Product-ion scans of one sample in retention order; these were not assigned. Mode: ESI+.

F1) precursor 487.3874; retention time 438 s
127.109; 59%,
137.099; 66%,
185.016; 74%,
187.109; 56%,
235.101; 57%,
236.048; 68%,
253.149; 50%,
269.075; 66%,
276.107; 53%,
300.920; 50%,
317.110; 82%,
323.861; 100%,
345.115; 49%,
345.241; 59%,
364.871; 79%,
367.196; 82%,
368.204; 53%,
393.856; 62%,
417.313; 81%,
427.312; 91%,
479.822; 49%,
485.326; 60%

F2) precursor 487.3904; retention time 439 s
124.056; 96%,
201.163; 67%,
203.019; 59%,
278.217; 88%,
292.892; 63%,
294.895; 73%,
294.947; 79%,
302.258; 77%,
320.899; 79%,
330.123; 100%,
331.216; 59%,
335.227; 90%,
340.994; 68%,
341.244; 71%,
348.926; 71%,
357.179; 68%,
367.188; 77%,
371.020; 96%,
384.176; 77%,
392.285; 74%,
445.366; 71%,
485.361; 62%

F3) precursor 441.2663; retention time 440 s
95.006; 50%,
109.062; 50%,
121.105; 79%,
153.052; 71%,
176.111; 50%,
178.095; 79%,
221.060; 55%,
235.159; 78%,
253.174; 50%,
301.131; 54%,
302.081; 78%,
302.143; 59%,
303.102; 67%,
319.140; 64%,
321.898; 100%,
338.855; 72%,
344.838; 58%,
354.862; 65%,
406.897; 53%,
415.310; 86%,
439.163; 51%,
439.251; 73%

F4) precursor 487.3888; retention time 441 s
129.093; 39%,
129.986; 44%,
161.053; 43%,
167.007; 46%,
209.945; 53%,
247.206; 46%,
295.172; 63%,
306.894; 46%,
310.847; 51%,
312.998; 38%,
318.106; 41%,
322.126; 44%,
343.885; 45%,
349.175; 42%,
350.832; 46%,
353.196; 38%,
367.192; 100%,
368.190; 87%,
401.172; 42%,
409.265; 48%,
418.235; 38%,
484.282; 51%

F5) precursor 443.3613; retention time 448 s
104.108; 100%,
142.936; 66%,
151.031; 66%,
189.012; 57%,
220.937; 46%,
224.045; 59%,
255.116; 77%,
259.057; 50%,
272.199; 51%,
282.902; 27%,
305.123; 59%,
308.861; 55%,
310.308; 47%,
371.186; 69%,
371.213; 27%,
372.184; 44%,
394.837; 45%,
399.239; 44%,
438.810; 30%,
441.235; 55%,
441.273; 44%,
441.737; 45%

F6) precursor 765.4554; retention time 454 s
226.949; 14%,
245.107; 13%,
288.921; 14%,
332.209; 16%,
399.902; 13%,
430.918; 13%,
477.348; 19%,
477.835; 15%,
557.304; 15%,
562.734; 21%,
575.312; 27%,
593.313; 16%,
609.346; 14%,
635.317; 31%,
635.362; 16%,
636.330; 17%,
653.343; 100%,
654.346; 77%,
655.336; 19%,
656.340; 13%,
665.730; 19%,
763.471; 15%

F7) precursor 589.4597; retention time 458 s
111.117; 89%,
200.963; 82%,
216.926; 68%,
298.912; 89%,
325.911; 95%,
333.279; 77%,
336.895; 89%,
350.890; 86%,
354.144; 98%,
363.254; 68%,
401.916; 74%,
405.283; 77%,
414.850; 74%,
476.125; 77%,
517.408; 72%,
518.790; 81%,
529.319; 100%,
543.232; 81%,
544.230; 75%,
571.434; 77%,
587.222; 68%,
587.275; 79%

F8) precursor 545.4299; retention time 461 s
153.070; 54%,
154.093; 100%,
158.966; 94%,
239.125; 94%,
279.115; 79%,
291.916; 56%,
292.042; 73%,
294.902; 62%,
299.107; 73%,
322.134; 84%,
324.887; 84%,
353.271; 71%,
378.336; 90%,
392.301; 51%,
417.219; 60%,
445.378; 56%,
447.329; 70%,
451.151; 71%,
473.396; 67%,
542.289; 75%,
543.300; 56%,
543.397; 59%

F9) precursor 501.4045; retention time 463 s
180.787; 29%,
199.149; 84%,
214.960; 73%,
220.215; 70%,
240.107; 41%,
257.023; 100%,
264.136; 54%,
267.155; 57%,
269.127; 76%,
305.153; 51%,
322.866; 70%,
357.160; 71%,
360.897; 92%,
378.335; 32%,
385.179; 60%,
422.790; 59%,
435.408; 71%,
474.357; 59%,
491.438; 36%,
497.870; 65%,
498.554; 32%,
499.314; 27%

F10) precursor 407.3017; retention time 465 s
111.085; 14%,
121.059; 17%,
135.005; 16%,
135.113; 15%,
149.027; 13%,
163.110; 14%,
193.088; 20%,
237.070; 13%,
281.174; 47%,
282.172; 14%,
295.151; 100%,
295.186; 19%,
305.168; 20%,
309.134; 13%,
316.897; 13%,
333.204; 14%,
335.191; 15%,
347.174; 20%,
377.133; 13%,
401.177; 16%,
403.141; 13%,
405.289; 13%

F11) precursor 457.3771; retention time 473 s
163.914; 89%,
191.102; 46%,
207.071; 76%,
223.092; 71%,
226.904; 71%,
227.850; 87%,
234.120; 78%,
235.138; 48%,
250.166; 87%,
287.165; 100%,
288.921; 70%,
298.853; 54%,
327.244; 51%,
331.206; 40%,
339.145; 79%,
342.057; 51%,
371.155; 60%,
387.241; 78%,
392.870; 62%,
415.206; 78%

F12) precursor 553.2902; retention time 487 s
209.107; 58%,
225.169; 100%,
273.122; 76%,
288.921; 82%,
315.111; 74%,
316.873; 65%,
351.881; 58%,
355.151; 65%,
376.867; 63%,
381.187; 84%,
395.220; 61%,
411.297; 61%,
419.174; 76%,
420.229; 56%,
441.172; 58%,
463.194; 73%,
479.377; 63%,
504.805; 71%,
513.228; 65%,
532.293; 71%,
551.294; 71%,
551.350; 60%

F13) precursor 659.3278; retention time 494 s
91.878; 47%,
123.042; 68%,
158.966; 78%,
221.176; 51%,
222.183; 69%,
243.937; 62%,
255.119; 68%,
278.144; 67%,
291.148; 49%,
319.880; 69%,
324.865; 68%,
325.891; 45%,
333.207; 44%,
369.209; 56%,
390.860; 42%,
442.133; 65%,
462.773; 50%,
543.805; 54%,
544.408; 51%,
549.817; 58%,
574.776; 100%,
657.369; 72%

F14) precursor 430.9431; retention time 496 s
138.990; 20%,
156.995; 19%,
158.962; 100%,
200.948; 14%,
226.952; 36%,
238.150; 19%,
244.214; 18%,
278.899; 18%,
298.880; 17%,
298.928; 19%,
300.910; 22%,
318.885; 14%,
319.222; 15%,
321.284; 17%,
345.208; 16%,
357.146; 14%,
360.225; 22%,
363.318; 16%,
376.210; 20%,
389.202; 16%,
392.333; 18%,
428.341; 14%

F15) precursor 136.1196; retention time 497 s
91.056; 9%,
93.066; 9%,
94.062; 11%,
105.069; 9%,
106.065; 18%,
108.079; 9%,
118.064; 10%,
120.081; 48%,
121.087; 100%,
122.090; 20%,
134.090; 11%

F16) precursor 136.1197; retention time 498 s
93.057; 12%,
104.062; 12%,
105.057; 13%,
106.063; 15%,
107.065; 13%,
108.068; 12%,
120.080; 39%,
121.087; 100%,
122.087; 23%,
122.108; 7%,
122.923; 4%,
132.004; 5%,
134.093; 28%

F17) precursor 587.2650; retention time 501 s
107.969; 57%,
175.028; 38%,
177.122; 40%,
213.140; 47%,
301.211; 58%,
313.216; 45%,
414.820; 33%,
437.184; 50%,
483.225; 62%,
484.229; 100%,
499.155; 49%,
500.215; 43%,
512.218; 79%,
513.229; 38%,
514.229; 35%,
525.222; 37%,
527.210; 56%,
529.220; 44%,
541.247; 44%,
544.240; 53%,
559.237; 43%,
584.383; 50%

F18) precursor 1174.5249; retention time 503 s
226.949; 6%,
353.270; 5%,
362.941; 6%,
424.145; 5%,
437.179; 7%,
478.000; 7%,
576.862; 5%,
587.229; 100%,
588.227; 28%,
588.347; 7%,
589.226; 16%,
589.429; 5%,
590.106; 7%,
592.196; 6%,
610.566; 5%,
873.249; 6%,
944.470; 5%,
946.355; 6%,
952.573; 6%,
992.791; 4%,
1040.141; 9%,
1084.814; 7%

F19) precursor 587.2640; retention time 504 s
158.969; 49%,
235.098; 42%,
250.178; 40%,
276.117; 46%,
333.092; 39%,
380.173; 41%,
382.019; 53%,
392.885; 36%,
399.819; 34%,
427.325; 45%,
447.271; 39%,
485.225; 38%,
497.391; 38%,
511.223; 64%,
512.215; 65%,
512.245; 45%,
513.715; 35%,
527.212; 100%,
528.216; 55%,
543.246; 39%,
559.238; 44%,
585.543; 37%

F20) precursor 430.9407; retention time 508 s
158.962; 59%,
210.996; 17%,
226.950; 100%,
227.952; 19%,
262.003; 13%,
294.947; 6%,
297.152; 5%,
332.195; 13%,
332.957; 11%,
339.214; 18%,
345.248; 16%,
387.315; 12%,
389.207; 20%,
428.312; 14%,
429.174; 17%,
429.211; 10%,
429.310; 14%,
429.367; 18%

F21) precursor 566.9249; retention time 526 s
90.972; 10%,
155.088; 12%,
158.966; 12%,
166.088; 11%,
179.079; 14%,
187.109; 7%,
193.080; 16%,
195.919; 11%,
205.089; 8%,
208.101; 8%,
226.953; 100%,
264.166; 9%,
278.895; 12%,
294.937; 11%,
301.194; 11%,
304.213; 8%,
356.142; 12%,
363.227; 13%,
401.823; 8%,
436.885; 15%,
565.323; 26%,
565.374; 13%

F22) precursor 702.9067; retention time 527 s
112.122; 14%,
158.966; 12%,
162.103; 14%,
173.074; 12%,
185.073; 12%,
200.946; 15%,
226.953; 100%,
227.955; 14%,
256.858; 12%,
263.125; 13%,
264.930; 11%,
294.865; 12%,
294.938; 21%,
296.864; 14%,
347.256; 13%,
351.172; 12%,
355.133; 11%,
355.891; 11%,
367.243; 11%,
372.894; 12%,
402.882; 10%,
619.537; 10%

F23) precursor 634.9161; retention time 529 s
158.965; 17%,
192.030; 16%,
226.949; 100%,
226.979; 12%,
227.948; 16%,
243.937; 14%,
246.915; 18%,
283.949; 13%,
354.277; 13%,
362.924; 18%,
366.914; 12%,
367.166; 12%,
403.324; 10%,
430.836; 9%,
442.782; 10%,
529.238; 10%,
554.503; 17%,
559.426; 17%,
566.234; 9%,
598.394; 16%,
598.924; 15%,
633.132; 14%

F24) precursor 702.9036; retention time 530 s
158.963; 11%,
200.962; 8%,
226.953; 100%,
227.954; 29%,
230.863; 8%,
276.937; 9%,
294.933; 12%,
326.898; 8%,
362.926; 19%,
363.939; 9%,
369.194; 12%,
404.908; 9%,
426.900; 9%,
430.890; 9%,
454.802; 10%,
468.941; 10%,
472.893; 12%,
547.217; 12%,
566.310; 9%,
614.789; 12%,
644.419; 8%,
677.293; 10%

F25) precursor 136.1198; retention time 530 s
91.052; 9%,
95.070; 8%,
95.083; 7%,
104.045; 8%,
105.058; 5%,
106.065; 29%,
107.088; 5%,
108.078; 6%,
117.057; 7%,
119.072; 20%,
120.079; 52%,
121.088; 100%,
122.091; 13%,
122.850; 3%,
123.095; 5%,
124.080; 5%,
130.097; 4%,
133.090; 6%,
134.093; 17%

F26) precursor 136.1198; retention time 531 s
91.051; 6%,
92.063; 8%,
93.066; 8%,
94.065; 7%,
104.050; 8%,
105.056; 8%,
106.064; 21%,
107.079; 10%,
117.068; 10%,
118.065; 9%,
120.080; 34%,
121.088; 100%,
122.089; 10%,
134.096; 11%

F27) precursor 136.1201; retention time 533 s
91.055; 27%,
92.046; 3%,
94.069; 5%,
95.072; 3%,
95.085; 8%,
99.006; 7%,
105.056; 5%,
106.064; 25%,
107.076; 10%,
118.060; 5%,
119.065; 9%,
120.079; 64%,
121.087; 100%,
122.091; 28%,
123.007; 5%,
123.055; 4%,
134.095; 16%

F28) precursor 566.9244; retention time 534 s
158.964; 38%,
167.145; 15%,
171.118; 14%,
216.925; 10%,
219.969; 17%,
226.131; 10%,
226.950; 100%,
227.960; 17%,
272.924; 11%,
283.118; 13%,
287.950; 12%,
294.953; 13%,
362.910; 11%,
398.863; 9%,
479.206; 15%,
493.310; 15%,
532.352; 13%,
564.359; 11%,
565.182; 11%,
565.272; 15%,
565.338; 11%,
565.373; 13%

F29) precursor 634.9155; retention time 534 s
158.965; 45%,
200.950; 15%,
226.949; 100%,
237.109; 18%,
242.915; 15%,
271.099; 14%,
277.125; 19%,
277.182; 16%,
277.205; 15%,
280.885; 16%,
285.013; 14%,
291.888; 15%,
294.932; 18%,
298.903; 15%,
347.195; 19%,
360.141; 20%,
362.922; 18%,
363.180; 16%,
461.339; 17%,
631.409; 15%,
631.513; 16%,
633.186; 16%

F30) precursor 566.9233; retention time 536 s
129.986; 17%,
158.963; 45%,
159.963; 14%,
174.018; 12%,
209.081; 18%,
211.086; 15%,
226.950; 100%,
226.997; 15%,
228.956; 14%,
305.151; 15%,
336.902; 13%,
357.853; 12%,
372.295; 12%,
380.181; 23%,
381.241; 17%,
389.272; 13%,
452.272; 13%,
532.357; 28%,
532.724; 16%,
532.858; 22%,
533.372; 17%,
534.370; 20%

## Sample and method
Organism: Acropora yongei
MS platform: maXis
Preparation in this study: Coral tissue extracted in 70% methanol, amitriptyline standard added, methanol blanks on 96-well plates; UPLC C18 with maXis Q-TOF, positive ESI, data-dependent MS/MS.
Material: coral tissue extract
Method: C18 UPLC, positive ESI, maXis Q-TOF
Extract: 70% methanol
Dataset: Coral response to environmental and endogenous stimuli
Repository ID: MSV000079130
